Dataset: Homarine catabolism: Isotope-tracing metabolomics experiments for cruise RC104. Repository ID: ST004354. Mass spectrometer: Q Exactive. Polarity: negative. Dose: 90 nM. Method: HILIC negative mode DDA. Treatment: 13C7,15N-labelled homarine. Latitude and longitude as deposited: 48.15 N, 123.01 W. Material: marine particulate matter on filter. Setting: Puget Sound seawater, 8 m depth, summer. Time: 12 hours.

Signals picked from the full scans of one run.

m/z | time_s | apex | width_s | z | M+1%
117.0908 | 518 | 1.3e4 | 20 | - | -
73.0282 | 520 | 4.3e4 | 44 | - | -
176.0918 | 520 | 3.6e4 | 22 | - | -
152.0341 | 520 | 2.3e4 | 11 | - | -
234.8919 | 520 | 1.3e4 | 5 | - | -
91.0207 | 521 | 6.4e4 | 99 | - | -
356.8749 | 521 | 5.0e4 | 42 | - | -
212.0248 | 521 | 1.5e4 | 46 | - | -
300.6844 | 522 | 4.1e4 | 7 | - | -
245.8075 | 522 | 2.5e4 | 30 | - | -
304.7284 | 522 | 1.7e4 | 7 | - | -
176.9009 | 522 | 1.3e4 | 7 | - | -
178.8989 | 522 | 1.2e4 | 6 | - | -
358.8730 | 523 | 4.8e4 | 17 | - | -
97.0394 | 523 | 4.4e4 | 33 | - | -
111.0187 | 523 | 4.0e4 | 19 | - | -
96.0077 | 523 | 3.1e4 | 6 | - | -
470.8614 | 523 | 3.0e4 | 19 | - | -
206.1622 | 523 | 2.3e4 | 38 | - | -
248.9728 | 523 | 1.8e4 | 19 | - | -
136.0504 | 525 | 8.2e4 | 5 | - | -
68.0128 | 525 | 7.3e4 | 10 | - | -
148.0505 | 525 | 6.6e4 | 12 | - | -
111.0550 | 525 | 5.4e4 | 13 | - | -
110.0346 | 525 | 4.9e4 | 16 | - | -
159.0666 | 525 | 4.9e4 | 12 | - | -
99.0186 | 525 | 4.8e4 | 22 | - | -
95.0237 | 525 | 4.8e4 | 18 | - | -
107.0237 | 525 | 4.6e4 | 41 | - | -
61.0363 | 525 | 4.5e4 | 30 | - | -
125.0344 | 525 | 3.5e4 | 8 | - | -
179.8433 | 525 | 3.0e4 | 25 | - | -
76.9867 | 525 | 2.6e4 | 25 | - | -
177.0772 | 525 | 2.4e4 | 17 | - | -
360.8706 | 525 | 1.9e4 | 6 | - | -
78.9046 | 525 | 1.8e4 | 42 | - | -
94.9917 | 525 | 1.6e4 | 18 | - | -
107.0367 | 525 | 1.5e4 | 35 | - | -
135.0299 | 525 | 1.4e4 | 6 | - | -
123.0187 | 525 | 1.2e4 | 14 | - | -
457.8663 | 526 | 6.9e4 | 11 | - | -
455.8683 | 526 | 5.3e4 | 13 | - | -
158.8439 | 526 | 5.0e4 | 17 | - | -
212.0181 | 526 | 3.6e4 | 10 | - | -
108.0190 | 526 | 3.6e4 | 16 | - | -
387.6703 | 526 | 2.8e4 | 28 | - | -
120.9080 | 526 | 2.1e4 | 18 | - | -
93.0164 | 526 | 2.1e4 | 59 | - | -
240.8149 | 526 | 2.1e4 | 10 | - | -
354.8771 | 526 | 2.0e4 | 26 | - | -
258.8130 | 526 | 2.0e4 | 10 | - | -
144.9203 | 526 | 1.8e4 | 48 | - | -
116.0241 | 526 | 1.7e4 | 9 | - | -
123.6923 | 526 | 1.4e4 | 14 | - | -
160.9532 | 526 | 1.2e4 | 9 | - | -
377.6022 | 527 | 6.0e4 | 36 | - | -
266.7341 | 527 | 4.7e4 | 11 | - | -
300.6841 | 527 | 3.6e4 | 14 | - | -
233.9315 | 527 | 3.2e4 | 18 | - | -
468.8635 | 527 | 2.9e4 | 6 | - | -
207.8981 | 527 | 2.9e4 | 21 | - | -
198.8242 | 527 | 2.6e4 | 45 | - | -
330.8844 | 527 | 2.5e4 | 12 | - | -
113.0343 | 527 | 1.9e4 | 20 | - | -
61.0036 | 527 | 1.9e4 | 41 | - | -
133.0143 | 527 | 1.8e4 | 16 | - | -
247.8055 | 527 | 1.7e4 | 11 | - | -
391.6659 | 528 | 6.7e4 | 37 | - | -
205.9000 | 528 | 5.2e4 | 17 | - | -
459.8644 | 528 | 4.1e4 | 12 | - | -
260.7403 | 528 | 3.5e4 | 11 | - | -
332.8824 | 528 | 3.0e4 | 9 | - | -
202.8199 | 528 | 2.5e4 | 42 | - | -
231.9335 | 528 | 1.7e4 | 11 | - | -
123.6711 | 528 | 1.5e4 | 35 | - | -
127.0500 | 528 | 1.4e4 | 12 | - | -
165.0771 | 528 | 1.3e4 | 12 | - | -
262.7382 | 530 | 8.9e4 | 15 | - | -
218.8953 | 530 | 5.3e4 | 50 | - | -
203.9020 | 530 | 3.8e4 | 7 | - | -
243.7650 | 530 | 3.4e4 | 46 | - | -
212.2363 | 530 | 3.0e4 | 88 | - | -
61.0255 | 530 | 2.7e4 | 31 | - | -
472.8594 | 530 | 2.1e4 | 11 | - | -
375.6042 | 531 | 8.4e4 | 37 | - | -
167.8505 | 531 | 3.1e4 | 48 | - | -
115.0387 | 531 | 2.0e4 | 52 | - | -
61.0165 | 532 | 8.9e4 | 7 | - | -
162.8399 | 532 | 4.0e4 | 31 | - | -
389.6680 | 533 | 6.1e4 | 44 | - | -
298.6867 | 533 | 3.3e4 | 16 | - | -
80.7278 | 533 | 2.5e4 | 12 | - | -
118.9101 | 533 | 2.2e4 | 39 | - | -
106.9795 | 533 | 1.4e4 | 9 | - | -
373.6063 | 534 | 5.3e4 | 28 | - | -
212.0166 | 536 | 4.0e4 | 45 | - | -
200.8221 | 536 | 3.6e4 | 42 | - | -
220.8932 | 536 | 3.1e4 | 52 | - | -
216.8973 | 536 | 3.1e4 | 70 | - | -
80.9020 | 536 | 2.9e4 | 44 | - | -
181.8412 | 536 | 2.4e4 | 24 | - | -
138.0218 | 536 | 1.6e4 | 17 | - | -
61.0207 | 537 | 2.2e4 | 10 | - | -
235.9296 | 537 | 2.0e4 | 14 | - | -
87.0074 | 537 | 2.0e4 | 12 | - | -
139.9743 | 537 | 1.8e4 | 34 | - | -
123.6964 | 537 | 1.2e4 | 22 | - | -
360.8709 | 539 | 2.0e4 | 34 | - | -
417.2277 | 539 | 1.8e4 | 16 | - | -
169.8485 | 541 | 3.5e4 | 50 | - | -
61.0142 | 541 | 3.3e4 | 33 | - | -
241.7671 | 541 | 2.3e4 | 43 | - | -
393.6639 | 541 | 1.8e4 | 28 | - | -
160.9483 | 541 | 1.8e4 | 34 | - | -
138.9061 | 542 | 4.0e4 | 54 | - | -
208.1097 | 542 | 3.6e4 | 26 | - | -
151.0250 | 542 | 2.6e4 | 24 | - | -
258.8131 | 542 | 1.8e4 | 14 | - | -
176.8486 | 542 | 1.4e4 | 26 | - | -
212.8741 | 543 | 6.3e4 | 21 | - | -
211.2789 | 543 | 5.3e4 | 16 | - | -
141.9214 | 543 | 3.1e4 | 22 | - | -
101.0343 | 543 | 1.2e4 | 19 | - | -
116.0704 | 544 | 4.7e4 | 18 | - | -
212.1310 | 544 | 3.9e4 | 69 | - | -
240.8149 | 544 | 3.0e4 | 18 | - | -
80.7278 | 544 | 2.0e4 | 13 | - | -
245.7629 | 544 | 2.0e4 | 37 | - | -
76.9867 | 544 | 1.2e4 | 11 | - | -
159.0664 | 546 | 4.1e4 | 8 | - | -
212.0181 | 546 | 3.7e4 | 18 | - | -
146.0712 | 546 | 2.9e4 | 38 | - | -
173.0824 | 546 | 2.5e4 | 11 | - | -
99.9244 | 546 | 1.4e4 | 47 | - | -
298.6865 | 547 | 3.8e4 | 10 | - | -
194.8991 | 547 | 2.5e4 | 51 | - | -
61.0168 | 550 | 9.3e4 | 9 | - | -
131.0351 | 550 | 8.2e4 | 13 | - | -
80.9288 | 550 | 2.3e4 | 18 | - | -
239.1396 | 550 | 2.1e4 | 29 | - | -
226.7602 | 551 | 4.6e4 | 54 | - | -
300.6845 | 551 | 3.9e4 | 15 | - | -
196.8969 | 551 | 3.3e4 | 34 | - | -
81.1037 | 551 | 2.1e4 | 27 | - | -
116.9582 | 551 | 1.9e4 | 44 | - | -
244.8711 | 551 | 1.5e4 | 13 | - | -
292.6900 | 552 | 7.3e4 | 46 | - | -
61.0358 | 552 | 6.3e4 | 9 | - | -
211.2789 | 552 | 5.8e4 | 12 | - | -
133.9839 | 552 | 5.2e4 | 34 | - | -
307.6770 | 552 | 4.8e4 | 49 | - | -
308.6757 | 552 | 4.4e4 | 37 | - | -
134.9593 | 552 | 3.8e4 | 31 | - | -
172.9569 | 552 | 1.9e4 | 12 | - | -
236.8898 | 552 | 1.8e4 | 31 | - | -
78.7368 | 552 | 1.5e4 | 19 | - | -
178.8989 | 552 | 1.5e4 | 26 | - | -
96.9343 | 552 | 1.5e4 | 25 | - | -
61.0018 | 553 | 2.5e4 | 48 | - | -
234.8919 | 553 | 1.9e4 | 20 | - | -
107.0366 | 553 | 1.5e4 | 17 | - | -
228.0693 | 553 | 1.5e4 | 7 | - | -
256.9462 | 553 | 1.5e4 | 15 | - | -
136.9082 | 555 | 3.8e4 | 50 | - | -
300.6843 | 555 | 3.7e4 | 15 | - | -
63.9912 | 555 | 2.3e4 | 21 | - | -
198.9553 | 555 | 1.8e4 | 25 | - | -
199.1695 | 555 | 1.7e4 | 17 | - | -
80.7278 | 555 | 1.4e4 | 16 | - | -
212.3613 | 555 | 1.4e4 | 10 | - | -
84.0077 | 556 | 6.0e4 | 242 | - | -
155.9992 | 556 | 2.6e4 | 21 | - | -
156.9383 | 556 | 1.6e4 | 20 | - | -
158.8501 | 556 | 1.2e4 | 7 | - | -
171.0666 | 557 | 9.3e4 | 5 | - | -
133.0507 | 557 | 9.3e4 | 5 | - | -
110.0346 | 557 | 8.3e4 | 5 | - | -
163.0614 | 557 | 8.0e4 | 5 | - | -
121.0507 | 557 | 7.8e4 | 12 | - | -
122.0347 | 557 | 7.8e4 | 9 | - | -
159.0665 | 557 | 7.8e4 | 5 | - | -
123.0551 | 557 | 7.8e4 | 31 | - | -
148.0505 | 557 | 7.7e4 | 27 | - | -
147.0664 | 557 | 7.4e4 | 11 | - | -
124.0503 | 557 | 6.7e4 | 11 | - | -
118.0398 | 557 | 6.7e4 | 16 | - | -
157.0508 | 557 | 6.6e4 | 7 | - | -
86.0234 | 557 | 6.6e4 | 45 | - | -
138.0660 | 557 | 6.1e4 | 9 | - | -
175.0614 | 557 | 5.8e4 | 5 | - | -
95.0237 | 557 | 5.6e4 | 17 | - | -
162.0662 | 557 | 4.9e4 | 15 | - | -
186.0775 | 557 | 4.8e4 | 12 | - | -
189.0772 | 557 | 4.6e4 | 7 | - | -
90.0084 | 557 | 4.3e4 | 5 | - | -
149.0457 | 557 | 4.3e4 | 5 | - | -
121.0394 | 557 | 4.2e4 | 5 | - | -
96.0553 | 557 | 4.1e4 | 31 | - | -
146.0712 | 557 | 3.7e4 | 8 | - | -
108.0553 | 557 | 3.6e4 | 11 | - | -
